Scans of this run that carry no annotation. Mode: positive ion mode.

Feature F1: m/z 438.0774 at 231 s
438.0767:100 424.1155:12 352.0371:24 349.0370:64 316.0103:14 303.0234:11 264.9900:43 263.9963:44 262.9906:93 260.0006:11 245.1262:11 228.0215:17 210.0130:10 201.1298:11 200.0287:16 185.1178:12 157.0803:12 125.0351:14

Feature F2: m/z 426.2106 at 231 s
426.2099:100 390.0967:3 356.0789:3 355.8849:4 285.1790:4 284.2137:3 251.1871:6 250.1782:41 247.1514:4 232.1680:15 217.0754:3 217.0321:42 207.1574:4 206.1520:18 199.0190:21 181.0109:12 168.0659:4 167.1435:3

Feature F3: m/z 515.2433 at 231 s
512.3224:21 338.2549:22 338.0630:37 337.0750:100 336.2205:35 336.0717:68 320.0457:18 270.1207:17 251.0306:63 250.9958:21 250.0394:27 249.0336:57 248.9076:18 235.1109:19 198.8956:24 188.0758:20 156.9892:28 121.0304:18

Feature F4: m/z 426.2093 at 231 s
426.2099:100 308.1499:2 303.9808:2 288.1309:2 251.1709:3 250.1772:13 232.1624:3 224.1649:4 218.0379:3 217.0325:33 207.1572:2 206.1512:11 199.0235:12 197.1290:2 181.0098:5 140.1519:2 139.1505:3 83.0837:6

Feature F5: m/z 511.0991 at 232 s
508.7750:4 413.2919:4 412.2814:32 337.2534:4 337.0649:31 336.0729:25 335.0694:100 251.0285:35 250.0350:10 249.0321:73 199.1484:9 163.1137:4 156.9895:6 154.9900:16 141.0181:5 121.0268:18 113.0226:7 85.0293:7

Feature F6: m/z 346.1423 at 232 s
306.1790:30 305.1740:100 281.1039:15 277.1449:18 247.0341:14 245.1416:13 231.1690:12 217.0426:21 212.0895:20 211.0758:51 182.9403:11 168.9791:15 167.1419:13 147.0419:13 140.9983:12 116.0191:13 94.1262:13 81.0708:14

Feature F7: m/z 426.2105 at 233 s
426.2115:100 399.0467:8 365.3170:9 361.1819:8 359.1585:9 348.1065:8 340.0133:12 326.1526:8 281.1814:15 272.0528:9 263.1445:8 244.0817:10 232.1618:12 227.0909:8 217.0327:42 87.0447:7 84.0830:8 80.0510:11

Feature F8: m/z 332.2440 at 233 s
332.2403:100 330.1453:7 317.1299:7 314.2707:7 248.9049:7 239.1406:6 210.1771:6 173.0954:7 153.1231:6 149.0645:8 146.9404:8 145.0452:19 137.0071:20 122.0282:6 121.0283:10 120.1374:7 102.0899:8 85.0291:42

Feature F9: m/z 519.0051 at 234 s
517.2440:19 516.2611:19 507.5040:100 463.1071:21 442.4930:20 419.9912:21 388.1591:21 347.0924:21 309.9911:23 262.8866:20 256.9477:21 237.9916:20 237.0717:22 201.0874:20 185.0526:44 184.1221:19 121.0302:26 112.0745:21

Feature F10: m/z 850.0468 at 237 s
850.0411:11 847.1238:5 809.0052:10 808.0031:100 807.9338:6 807.5977:6 675.9706:6 601.2419:5 579.0197:5 471.9537:4 320.9257:6 319.9399:4 258.9248:4 249.9060:6 248.9205:4 236.9642:7 152.0220:4 119.0614:5

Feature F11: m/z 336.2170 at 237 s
336.2201:100 307.0969:18 285.1024:12 279.1445:12 254.8879:12 253.0613:13 252.1186:13 231.1350:16 210.0358:15 203.0458:12 200.8569:14 157.1017:22 154.9400:13 147.1136:23 130.9994:12 87.0797:13 85.0258:39 82.9459:11

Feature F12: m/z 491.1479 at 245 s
491.1504:42 388.1229:5 331.0804:2 314.1807:4 302.0815:4 254.0731:4 240.0636:7 229.0947:4 178.0350:3 177.0414:5 176.0379:100 169.0653:3 148.0460:3 131.0542:4 130.0503:32 121.0272:3 112.0400:5 75.0250:4

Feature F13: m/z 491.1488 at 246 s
491.1483:73 311.8882:3 303.0865:4 302.0823:6 240.0664:3 229.0702:4 219.0867:3 189.1289:3 178.0306:9 177.0367:9 176.0371:100 148.0406:3 136.1219:4 134.0271:5 130.0483:42 121.0268:18 84.0459:4 75.0254:5

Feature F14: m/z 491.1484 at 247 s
491.1508:74 467.0586:18 443.0944:25 437.7693:18 431.1320:20 429.0274:20 395.7545:23 318.2010:19 317.1047:18 314.1718:47 303.0429:22 302.0880:43 255.2104:20 243.1123:19 177.0406:41 176.0333:100 130.0495:33 86.0970:35

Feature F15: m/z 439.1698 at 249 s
423.1523:11 422.1579:16 421.1554:28 405.1410:11 403.1478:47 375.1336:21 245.1521:15 235.0973:24 217.0315:29 216.0829:11 208.0929:12 207.0910:100 206.0825:23 205.0737:15 192.0807:21 190.0616:17 180.0816:32 165.0713:13

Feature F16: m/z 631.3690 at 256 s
595.3524:24 577.3392:32 456.3406:16 455.3342:20 437.3251:21 419.3157:78 402.3153:22 401.3038:100 383.2962:29 366.2945:11 347.2713:20 253.1928:17 227.1825:15 171.1156:11 159.1178:14 145.0904:10 144.0902:10 135.1177:11

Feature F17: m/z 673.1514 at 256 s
499.1141:45 498.1317:24 497.1173:85 494.2938:33 481.1143:54 480.1210:25 479.1109:72 435.1036:15 319.0706:20 275.0653:30 274.0717:28 273.0693:100 248.0948:19 235.0360:31 233.0368:79 146.0646:16 138.9941:29 133.0471:24

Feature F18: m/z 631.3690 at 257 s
596.3350:21 595.3525:21 455.0604:22 437.3295:27 419.3141:100 402.3069:18 401.3145:60 383.3011:24 326.1555:25 309.1236:21 299.1410:19 273.1772:18 271.1394:21 255.1126:18 253.1934:26 234.0228:29 199.1540:32 147.1153:23

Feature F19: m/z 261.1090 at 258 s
261.1117:100 243.0303:12 219.0325:12 215.9308:12 215.0388:17 192.0639:10 178.0426:20 174.8949:7 173.0464:11 166.9649:15 158.9684:13 151.0664:16 144.9856:9 140.9604:11

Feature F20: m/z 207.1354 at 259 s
207.1327:100 205.0403:10 203.9637:8 171.0636:8 167.0202:8 166.9523:10 157.0301:12 149.0147:8 148.9015:5 109.0979:10 84.9592:8

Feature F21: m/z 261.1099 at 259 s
238.0575:65 236.0070:73 223.1735:56 223.0651:56 219.0321:67 217.1116:79 217.0730:56 197.1055:75 181.0501:73 178.9757:50 177.0360:100 164.1539:81 151.0779:63 147.0014:67 146.0641:67 141.1275:83 96.0552:79 82.9431:87

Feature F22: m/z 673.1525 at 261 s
499.1191:58 498.1273:35 497.1213:69 482.1281:9 481.1046:12 480.1150:31 479.1085:42 276.0635:16 275.0645:66 274.0750:15 273.0667:100 235.0352:30 233.0363:58 212.0484:9 180.0591:10 161.0469:12 140.9930:20 138.9942:55

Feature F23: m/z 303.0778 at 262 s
303.0753:13 301.1275:3 235.0661:5 220.0466:3 219.0391:11 218.0452:15 217.0427:100 216.9805:4 210.0746:3 203.1156:4 183.0737:5 182.0736:13 181.0642:19 174.1450:4 172.1073:4 168.0470:4 140.0580:3 123.0785:3

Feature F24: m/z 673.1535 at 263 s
628.3725:12 499.1090:15 498.1204:30 497.1143:100 496.8593:13 479.1038:20 463.7763:18 399.0145:12 345.2001:21 283.1516:15 275.0674:35 273.0645:27 190.1258:12 173.1309:14 164.9378:13 159.1145:13 148.0024:13 95.0877:16

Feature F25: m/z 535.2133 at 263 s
535.2172:52 517.2167:10 468.1640:13 445.1754:10 444.1487:13 443.1472:69 413.1284:11 360.1923:42 359.1845:100 344.0017:11 327.1628:14 309.1742:10 262.8962:10 217.1583:14 215.0922:10 197.1322:10 196.9216:9 162.1339:10

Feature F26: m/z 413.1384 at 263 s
413.1346:24 397.1935:12 387.1407:12 346.2343:10 328.9429:14 312.0434:13 285.8738:11 273.2155:11 269.0392:11 265.1943:11 253.1920:14 222.1626:13 215.1246:11 213.1609:22 186.1392:13 183.1033:11 183.0305:11 142.9363:100

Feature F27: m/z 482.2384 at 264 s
482.2417:6 480.1078:5 479.2041:4 308.2091:5 307.2088:23 306.2078:100 285.1828:4 220.0483:8 219.0353:26 218.0417:19 217.0411:65 199.0301:4 182.0716:13 181.0659:15 151.0753:6 123.1154:6 123.0504:5 86.0951:6

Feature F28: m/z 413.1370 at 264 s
411.0871:22 393.2047:16 347.2407:16 283.1813:24 265.0771:17 255.0461:18 252.0165:16 247.0873:16 223.1691:36 217.0343:19 216.0431:17 213.1613:17 187.7792:15 170.0756:18 163.1462:17 160.0024:23 146.0499:17 142.9422:100

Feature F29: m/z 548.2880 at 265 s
548.2900:100 527.5170:25 527.0023:23 509.1915:25 444.1350:21 443.1323:25 439.0136:21 419.0615:22 412.2972:18 375.2499:24 373.2612:41 372.2527:23 355.2270:21 281.2282:18 231.1020:21 217.0389:25 144.0595:18 121.1025:35

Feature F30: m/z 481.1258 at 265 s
481.1220:7 479.1102:10 306.2108:7 289.1819:3 285.1841:9 220.0429:6 219.0401:19 218.0468:10 217.0417:100 183.0756:7 182.0721:17 181.0644:8 153.0684:4 151.0746:2

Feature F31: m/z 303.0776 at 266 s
303.0793:18 220.0392:4 219.0377:21 218.0470:11 217.0413:100 199.0319:3 182.0719:20 181.0646:13 165.0693:4 154.0748:2 153.0663:3

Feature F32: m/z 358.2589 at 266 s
358.2623:100 356.0259:8 341.2469:7 339.2238:10 319.1870:6 317.2058:6 301.2426:7 299.1992:10 268.1738:7 238.0078:14 227.1202:9 222.9130:8 196.8649:7 164.0703:8 158.1959:6 156.1423:8 145.0502:9 144.1051:10

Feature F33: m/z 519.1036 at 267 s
519.1041:69 505.1242:13 501.0950:12 498.4855:16 345.0659:13 343.0771:28 325.0587:31 303.0808:12 291.1970:11 287.2364:16 285.0548:16 240.0269:12 239.0249:38 220.0406:14 219.0388:51 217.0383:100 181.0606:11 149.0966:11

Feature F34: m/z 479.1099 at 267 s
479.1109:17 420.2855:2 402.9369:3 334.1405:2 303.0834:3 271.2017:2 220.0420:5 219.0387:20 218.9998:2 218.0459:10 217.0418:100 193.1279:3 184.0779:2 183.0775:4 182.0704:27 181.0638:21 165.0670:2 151.0717:6

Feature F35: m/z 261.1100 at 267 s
261.1096:100 252.0591:7 237.0311:9 209.0374:11 194.9321:13 189.0409:11 185.9866:8 176.9776:13 174.0617:3 151.0766:8 145.0652:19 143.0949:13 123.0801:11

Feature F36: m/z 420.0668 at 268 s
420.0659:98 382.8731:6 361.0553:6 337.0320:13 336.0321:31 335.0326:30 334.0297:100 307.1299:9 299.0361:6 290.0172:26 289.0287:11 288.0236:42 263.0121:8 182.0823:5 168.9882:16 134.0159:10 124.0747:5 107.0836:7

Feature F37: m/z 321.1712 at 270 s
321.1720:95 319.2165:8 312.1487:3 304.1650:14 303.1609:100 289.1408:4 288.1340:12 287.1261:8 284.0851:3 263.1191:4 262.1278:9 261.1110:5 248.1069:4 203.0230:4 193.0993:3 185.1063:3 165.0898:4 123.0075:4

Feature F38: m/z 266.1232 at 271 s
263.1267:7 262.1216:2 213.0811:3 212.0779:14 211.0759:100 183.0798:3 165.0692:8 155.0854:2 152.0602:2

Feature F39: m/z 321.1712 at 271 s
321.1691:100 316.0705:4 315.0556:3 304.1649:13 303.1620:39 294.8745:6 292.1550:4 286.0693:3 285.1021:3 280.9254:3 263.1256:20 250.1479:5 243.1312:3 223.0944:4 213.1372:4 186.7988:3 123.1140:4 81.0681:4

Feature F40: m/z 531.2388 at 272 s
531.2397:100 513.2281:20 473.1992:24 456.1906:14 455.1922:33 417.2894:8 407.6790:10 322.2749:7 303.1611:19 293.1414:13 292.1612:8 291.1254:19 275.1607:7 263.1285:10 263.0857:9 262.1248:10 253.0175:21 193.0633:9

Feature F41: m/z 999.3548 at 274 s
761.2604:7 760.2659:12 759.2537:35 538.1720:10 537.1637:41 520.1594:19 519.1546:100 476.1692:5 475.1638:25 449.1819:7 431.1767:26 315.0743:23 297.0648:11 279.0554:5 271.0851:38 254.0795:9 253.0741:49 235.0632:34

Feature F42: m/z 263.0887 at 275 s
263.0909:100 241.1823:4 241.1101:10 234.9404:7 227.1783:7 222.0080:8 215.0904:3 205.1283:17 203.1059:7 202.0506:6 200.9785:7 175.0251:10 147.1171:5 145.0623:11

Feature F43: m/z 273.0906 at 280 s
273.0894:100 271.2660:22 255.1955:26 236.0523:14 214.1080:13 205.1921:13 205.0538:14 195.0457:14 187.0171:14 182.0934:17 177.0115:16 174.0168:15 164.1151:16 164.0491:17 117.0513:14 112.1147:16 99.0431:14 95.0856:34

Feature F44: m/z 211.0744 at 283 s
211.0764:100 207.0474:12 204.9386:6 191.0551:14 168.0135:12 133.0251:8 131.9302:7 128.0415:11 116.9642:10 108.9889:12 84.9578:9 83.0861:13

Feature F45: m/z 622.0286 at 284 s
622.0277:100 619.2411:3 558.0202:5 541.0078:5 540.0033:14 475.9956:4 455.9946:4 415.9790:3 413.9655:4 393.9664:5 351.9583:4 333.9514:4 331.9565:5 309.9533:5 269.9359:5 248.9155:5 245.9412:5 232.9219:3

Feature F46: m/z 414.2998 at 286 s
414.3047:100 332.9918:16 311.2821:12 280.8908:11 238.1429:27 226.1049:15 211.1531:17 209.0300:17 201.1635:22 161.1287:23 159.1150:17 158.0242:11 151.1139:12 123.1147:15 123.0765:13 105.0694:21 85.0660:13 76.0381:13

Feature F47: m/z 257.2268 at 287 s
257.2275:100 212.0755:11 211.0746:73 202.1710:11 201.1626:8 175.1508:8 165.0710:11 163.1519:25 153.0931:9 149.1337:9 147.1140:19 127.0514:10 121.1015:9 109.1051:11 109.0886:8 99.0808:14 93.0682:8 86.0992:8

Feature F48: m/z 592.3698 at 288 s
592.3660:100 504.2311:30 467.2454:31 460.1894:23 416.3442:70 415.2890:47 385.0065:22 345.2459:28 222.1084:28 218.0303:23 199.0215:95 188.0931:27 187.1484:24 181.0111:34 164.0694:21 141.0185:40 107.0976:26 85.0284:36

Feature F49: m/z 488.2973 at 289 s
488.3021:100 486.2707:9 414.2595:18 358.2837:10 350.9622:11 346.2276:9 315.1779:18 314.1785:32 291.1957:10 229.0835:11 169.0641:9 142.0917:9 141.0692:10 138.0825:8 135.0036:9 108.0889:12 80.9482:8 77.0421:11

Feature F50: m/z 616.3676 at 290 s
616.3732:100 582.2488:33 470.2607:16 455.9843:14 441.3331:16 440.3398:91 440.2499:13 422.3345:32 403.3190:15 393.9634:13 372.2110:13 329.1909:12 298.0575:13 289.9452:14 274.9295:13 265.9445:13 186.9618:14 185.9467:15

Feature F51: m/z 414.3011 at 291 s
414.3027:100 339.1202:11 334.2534:10 332.2210:12 286.2208:10 238.1472:12 219.0340:11 181.0856:11 173.1287:10 161.1345:14 158.0826:12 149.1283:12 143.0844:10 122.0325:10 115.0539:17 107.0827:11 85.0301:12 76.0407:10

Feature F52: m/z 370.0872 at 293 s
370.0879:100 325.0824:4 323.0897:4 322.0819:10 310.0664:6 264.0754:6 214.0428:7 213.0501:4 212.0471:15 185.0183:4 184.0533:8 183.0201:21 157.0220:11 156.0284:5 155.0252:73 152.0265:5 140.0724:4 125.0134:3

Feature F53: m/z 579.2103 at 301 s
579.2166:32 482.6988:7 459.1696:9 422.1950:22 421.1902:32 406.1680:7 405.1922:7 404.1862:38 403.1806:100 401.2259:14 400.3057:25 388.1561:6 387.1453:9 386.1697:10 385.1700:40 352.1316:7 347.2252:7 282.2719:8

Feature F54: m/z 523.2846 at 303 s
523.2907:74 521.2728:95 520.0909:14 505.2444:11 490.3224:15 470.4158:13 353.2588:14 348.2579:20 348.2305:17 347.2532:100 347.2206:31 346.2476:11 345.2395:73 329.2090:16 205.1235:20 165.0907:27 141.0196:15 81.0690:21

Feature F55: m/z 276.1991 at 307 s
274.2717:11 260.1734:33 259.2201:20 259.1748:100 253.0080:13 241.0213:8 235.0936:14 188.9697:17 181.1590:28 171.1221:14 163.1456:12 149.0130:11 141.0923:10 111.1020:4 111.0781:10 107.0862:10 99.0446:21

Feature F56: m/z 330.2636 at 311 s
330.2669:100 328.1892:5 306.0013:7 304.1187:6 302.9498:5 271.1909:10 255.1054:6 251.0617:6 231.9760:6 228.9624:7 214.1062:7 201.0314:5 178.0091:6 169.1613:6 155.0409:9 148.9889:5 85.0280:42 83.0225:7

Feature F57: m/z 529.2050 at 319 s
529.2024:100 526.3047:9 419.0915:8 387.7581:9 372.1944:10 371.1822:11 354.1829:8 353.1745:27 307.1658:19 303.1634:14 276.1371:14 245.0840:12 229.1899:7 225.0858:8 217.0375:8 190.9084:8 184.0711:12 175.9741:9

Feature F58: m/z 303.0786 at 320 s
303.0783:12 219.0399:18 218.0449:13 217.0424:100 182.0715:17 181.0649:17 165.0704:3

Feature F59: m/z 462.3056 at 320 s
446.2480:6 444.2928:11 287.2758:22 286.2737:100 285.1851:9 269.2660:19 268.2628:60 244.2648:5 226.2530:34 223.1998:5 219.0444:5 217.0415:8 215.1044:5 189.1638:5 157.0157:4 151.1457:4 142.9457:7 111.1169:4

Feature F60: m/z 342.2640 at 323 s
342.2654:100 326.2693:2 320.9913:2 313.0687:2 300.1866:2 283.1872:5 243.0670:1 240.2284:2 227.1308:2 219.0333:2 217.0404:2 181.1576:3 167.9877:1 144.1015:4 121.1000:3 86.0339:2 85.0276:27 81.0707:4

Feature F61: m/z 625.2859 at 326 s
623.0336:17 622.0265:100 540.0060:12 476.0006:5 464.2374:5 463.2409:5 433.3275:5 416.3272:6 415.3200:24 397.3131:6 391.9724:5 290.9335:4 287.2002:13 254.9218:4 227.9243:4 191.1027:4 157.0880:4 141.0174:8

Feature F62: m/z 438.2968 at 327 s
438.2939:100 421.2347:8 417.0177:9 380.2299:8 334.9350:8 307.0522:11 303.1342:11 287.1760:8 255.1650:12 249.1087:9 239.1186:9 188.8933:9 184.0723:9 159.0288:11 153.0870:12 136.1165:10 125.0591:9 98.9825:10

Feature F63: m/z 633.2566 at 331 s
633.2570:100 429.1669:13 427.1461:11 327.1335:8 317.1073:5 300.1416:8 299.1369:52 297.1230:9 269.1249:10 255.1185:11 239.1200:7 229.0968:6 227.1177:7 226.1094:9 213.0987:6 212.1285:7 211.0815:5 205.0948:7

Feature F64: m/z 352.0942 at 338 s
352.0960:100 325.0040:11 320.0869:9 293.0143:10 272.0083:11 260.0467:13 241.2515:11 208.9971:10 206.9718:10 185.0145:18 183.0176:14 182.0927:9 172.9733:8 157.0211:21 155.0248:61 145.1012:12 85.1020:14 79.0533:11

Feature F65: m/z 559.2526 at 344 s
542.3280:8 539.6503:6 405.0369:7 395.4850:5 373.1037:5 345.0559:5 293.1458:5 292.1198:12 291.1232:100 235.2091:5 185.0746:5 184.0783:9 159.0276:4 147.1060:5 120.0661:5 102.0926:5 86.0929:5 80.9473:12

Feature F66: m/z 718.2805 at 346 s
715.5954:38 580.3576:37 560.7670:44 534.2378:37 505.3789:34 462.9908:34 447.1425:47 367.3210:35 342.0865:34 327.3052:44 299.1362:33 286.0719:100 211.1091:34 177.0001:39 162.0797:35 138.1354:36 126.0552:32 120.0791:38

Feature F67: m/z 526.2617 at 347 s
485.2089:13 464.2387:56 463.2336:100 460.1704:8 449.7086:10 440.6951:10 417.6923:10 417.1999:16 355.1876:67 309.1864:21 288.2027:13 287.2004:52 245.1514:15 217.1206:9 205.1214:32 191.1048:43 163.0727:11 141.0168:10

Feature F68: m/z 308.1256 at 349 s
308.1273:100 275.1916:2 259.8655:2 247.0172:1 242.9360:2 232.1444:3 225.0406:3 220.0244:2 215.1835:3 202.9545:4 199.0509:5 157.0949:3 152.9523:2 135.0426:3 129.0463:2 120.0817:3 97.9922:4 85.0287:2

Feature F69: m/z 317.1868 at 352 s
317.1867:100 294.1004:11 290.1646:16 289.0434:12 276.0151:14 273.8935:12 267.1548:18 244.1568:24 243.1489:94 228.1022:11 173.1399:13 170.0982:12 162.0945:14 154.0596:13 142.0818:14 130.9916:14 123.0629:15 122.0578:13

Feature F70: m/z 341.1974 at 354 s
326.2665:13 323.1902:15 309.1076:10 291.1166:9 285.2039:24 285.1319:34 268.1284:15 267.1233:89 163.1127:58 156.0769:11 149.0600:50 147.0803:16 145.1055:10 144.1029:11 137.1293:9 107.0501:11 101.0649:11 85.0269:100

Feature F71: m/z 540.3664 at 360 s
540.3705:50 537.2446:4 522.3508:4 519.4839:3 507.5033:6 477.2245:4 367.2780:4 352.2195:3 246.9294:3 219.8580:3 185.0739:10 184.0728:100 175.9840:3 166.0566:3 151.1495:3 151.0806:3 124.9989:8 104.1064:25

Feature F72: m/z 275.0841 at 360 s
275.0870:94 260.0464:10 257.0687:18 251.1037:9 233.1364:11 218.0126:9 215.1637:8 213.9207:10 209.1476:12 205.0748:9 177.0277:9 154.0676:8 154.0397:12 140.9892:18 138.9936:100 133.0233:11 100.9009:10 88.0736:21

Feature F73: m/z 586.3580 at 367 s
584.3664:13 583.3307:10 583.2721:27 583.2488:28 567.2247:12 437.5037:12 434.1941:11 411.3249:23 410.3295:100 392.3131:29 364.3236:11 293.0662:11 291.1477:10 281.2226:12 180.0792:11 175.0342:15 132.1029:23 86.0969:34

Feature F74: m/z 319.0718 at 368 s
319.0736:39 235.0338:28 234.0377:12 233.0371:100 140.9901:10 139.9962:3 138.9949:35 121.0279:18

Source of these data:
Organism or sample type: Homo sapiens
Acquired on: maXis 4G
Preparation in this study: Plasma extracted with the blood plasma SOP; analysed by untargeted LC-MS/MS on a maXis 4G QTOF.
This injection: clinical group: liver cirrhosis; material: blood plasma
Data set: Nobel twin study blood plasma
MassIVE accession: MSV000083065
